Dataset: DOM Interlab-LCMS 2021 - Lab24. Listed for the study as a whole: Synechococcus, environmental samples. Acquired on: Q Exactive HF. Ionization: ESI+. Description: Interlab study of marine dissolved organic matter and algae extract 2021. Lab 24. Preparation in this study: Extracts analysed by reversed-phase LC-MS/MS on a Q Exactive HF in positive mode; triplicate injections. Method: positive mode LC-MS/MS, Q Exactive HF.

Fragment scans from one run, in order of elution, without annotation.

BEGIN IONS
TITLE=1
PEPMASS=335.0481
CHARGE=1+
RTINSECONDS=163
299.059 19
277.090 100
217.069 2
80.948 2
END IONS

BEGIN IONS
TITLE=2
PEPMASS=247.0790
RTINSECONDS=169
247.079 100
228.979 5
220.183 5
190.963 4
187.046 3
185.030 3
175.046 6
173.030 10
172.953 4
161.030 8
157.034 3
110.924 3
82.945 16
80.948 4
END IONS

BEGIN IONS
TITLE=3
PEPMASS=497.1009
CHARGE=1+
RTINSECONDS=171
461.111 17
439.142 100
363.034 3
299.059 11
277.090 11
END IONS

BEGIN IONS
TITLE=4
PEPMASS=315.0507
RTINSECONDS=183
315.051 50
297.085 39
295.088 100
279.075 13
277.077 37
217.056 36
211.046 21
201.061 33
187.045 19
177.043 16
175.045 29
133.035 13
82.945 16
80.948 69
END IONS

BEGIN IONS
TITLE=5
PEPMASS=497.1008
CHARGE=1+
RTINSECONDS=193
461.111 15
439.178 3
439.143 100
439.107 3
363.034 4
299.059 11
277.090 10
82.945 2
80.948 3
END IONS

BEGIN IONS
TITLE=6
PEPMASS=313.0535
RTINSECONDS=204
313.054 43
295.088 100
277.077 39
229.056 6
217.056 32
211.045 21
201.061 30
189.061 10
187.045 20
175.045 31
161.030 5
151.045 11
133.035 14
80.948 18
END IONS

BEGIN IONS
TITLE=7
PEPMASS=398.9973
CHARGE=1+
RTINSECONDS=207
398.998 5
381.032 74
363.021 100
341.038 5
304.168 4
303.000 34
242.979 6
228.963 12
222.880 4
221.097 7
217.056 5
175.097 4
164.921 13
80.948 13
END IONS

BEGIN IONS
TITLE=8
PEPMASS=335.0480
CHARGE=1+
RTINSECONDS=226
299.059 14
277.090 100
217.068 3
80.948 2
END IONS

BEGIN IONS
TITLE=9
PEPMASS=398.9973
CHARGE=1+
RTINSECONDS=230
398.999 7
381.031 88
363.021 100
304.173 8
303.000 32
260.989 9
242.979 8
231.996 4
230.979 6
228.963 13
222.880 5
217.119 11
164.921 15
80.948 12
END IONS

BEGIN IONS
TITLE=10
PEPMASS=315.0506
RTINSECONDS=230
315.051 44
297.085 40
295.088 100
279.075 16
277.076 34
217.056 41
211.045 20
201.061 30
198.862 15
187.046 23
175.046 37
133.035 18
82.945 20
80.948 70
END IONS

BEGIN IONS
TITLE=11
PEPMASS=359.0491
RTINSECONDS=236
359.049 30
341.039 100
341.018 7
305.018 7
299.059 9
281.018 36
248.991 8
239.007 6
217.056 8
201.061 11
175.045 15
164.921 11
133.035 6
80.948 12
END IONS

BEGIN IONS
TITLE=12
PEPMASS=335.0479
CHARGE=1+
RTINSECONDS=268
299.059 15
277.090 100
217.069 2
80.948 3
END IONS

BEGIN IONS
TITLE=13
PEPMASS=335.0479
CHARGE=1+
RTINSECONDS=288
299.059 13
277.089 100
217.068 2
80.948 2
END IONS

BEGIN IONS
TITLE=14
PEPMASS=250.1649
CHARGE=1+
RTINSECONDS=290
250.165 100
232.119 4
218.103 4
214.108 2
168.065 2
164.921 2
158.118 2
140.071 2
138.055 4
126.055 1
104.107 2
102.073 1
87.044 2
80.948 2
END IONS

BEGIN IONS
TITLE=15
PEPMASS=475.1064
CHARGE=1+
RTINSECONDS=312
439.129 92
436.957 8
378.998 12
295.088 100
292.734 7
277.077 39
217.056 27
211.045 17
201.061 30
187.046 18
175.046 26
164.921 10
80.948 11
57.023 6
END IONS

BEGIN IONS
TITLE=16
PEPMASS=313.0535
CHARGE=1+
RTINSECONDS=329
313.054 45
295.088 100
277.077 41
229.056 4
217.056 39
211.045 23
201.061 36
199.045 5
189.061 10
187.045 16
175.045 30
151.045 10
133.035 14
80.948 23
END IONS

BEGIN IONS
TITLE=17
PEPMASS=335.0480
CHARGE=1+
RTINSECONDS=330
299.059 13
277.090 100
80.948 2
END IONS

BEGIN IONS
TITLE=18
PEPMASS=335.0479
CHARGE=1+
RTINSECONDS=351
299.059 15
277.090 100
217.210 3
80.948 3
END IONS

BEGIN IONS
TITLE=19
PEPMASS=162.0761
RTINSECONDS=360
162.076 61
145.050 21
144.102 14
144.066 17
130.086 42
130.050 64
116.071 100
102.055 75
100.047 11
88.039 27
85.065 13
84.053 15
84.044 94
79.021 19
END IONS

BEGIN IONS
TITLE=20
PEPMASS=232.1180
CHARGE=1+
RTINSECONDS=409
232.119 100
214.108 26
200.092 21
182.081 18
172.097 27
145.086 16
141.055 19
140.071 63
138.055 24
126.055 18
113.060 70
111.044 26
98.060 27
88.039 45
END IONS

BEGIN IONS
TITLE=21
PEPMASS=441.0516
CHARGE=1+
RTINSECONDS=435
441.052 100
314.148 2
313.140 6
299.124 3
297.145 2
285.145 20
283.129 36
271.093 2
267.134 2
258.098 2
253.119 2
226.071 2
223.108 3
211.072 2
END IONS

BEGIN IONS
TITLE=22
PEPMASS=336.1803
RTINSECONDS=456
336.180 100
319.129 4
318.171 3
318.150 3
318.135 4
318.098 3
304.136 3
304.103 3
291.134 2
272.092 2
172.108 2
120.081 3
75.026 2
70.065 2
END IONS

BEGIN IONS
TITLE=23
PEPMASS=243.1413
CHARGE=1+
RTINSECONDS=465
243.141 100
225.077 2
207.102 2
183.113 2
183.065 2
165.055 2
149.096 3
139.039 2
131.086 2
115.123 3
114.092 4
109.065 2
102.091 3
86.096 4
END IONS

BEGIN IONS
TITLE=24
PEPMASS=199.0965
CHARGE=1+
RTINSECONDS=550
199.097 99
181.086 37
181.076 16
163.075 93
153.091 52
149.060 25
139.076 22
139.039 28
135.081 100
121.065 33
117.070 18
111.117 31
93.070 48
69.070 31
END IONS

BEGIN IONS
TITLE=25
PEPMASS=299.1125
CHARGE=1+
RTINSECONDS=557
281.101 100
267.098 42
263.091 66
253.107 75
235.097 95
221.081 86
207.102 63
203.070 48
196.097 55
193.086 54
189.091 43
179.070 49
175.075 54
165.091 41
END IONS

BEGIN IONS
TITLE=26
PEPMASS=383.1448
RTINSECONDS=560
383.145 100
365.124 73
351.120 70
347.111 75
337.129 39
337.092 42
319.115 64
319.081 37
305.102 40
301.108 52
273.112 58
259.096 52
231.102 41
213.091 38
END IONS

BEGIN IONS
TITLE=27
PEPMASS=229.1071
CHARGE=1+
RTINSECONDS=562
211.097 55
197.081 40
193.086 40
183.102 40
183.092 41
179.070 50
169.086 100
165.091 44
151.075 85
141.091 39
123.080 76
109.065 33
99.044 33
95.086 43
END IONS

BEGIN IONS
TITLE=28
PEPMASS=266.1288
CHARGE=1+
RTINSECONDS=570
266.128 100
248.164 1
248.128 4
248.092 3
248.055 1
234.113 5
234.076 2
234.040 2
220.096 1
217.202 1
206.118 1
206.081 2
195.092 19
192.102 1
END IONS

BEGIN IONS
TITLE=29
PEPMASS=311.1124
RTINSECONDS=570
294.134 79
294.097 52
293.153 93
293.102 100
279.134 60
279.099 64
275.128 47
265.106 96
247.096 95
233.081 71
219.102 86
205.086 64
201.091 53
159.081 50
END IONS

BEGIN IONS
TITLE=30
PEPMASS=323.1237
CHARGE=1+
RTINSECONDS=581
323.127 100
306.098 23
305.151 14
305.115 22
292.082 23
291.135 21
291.099 37
278.103 14
277.105 20
259.096 16
246.112 17
246.076 14
231.102 15
217.087 15
END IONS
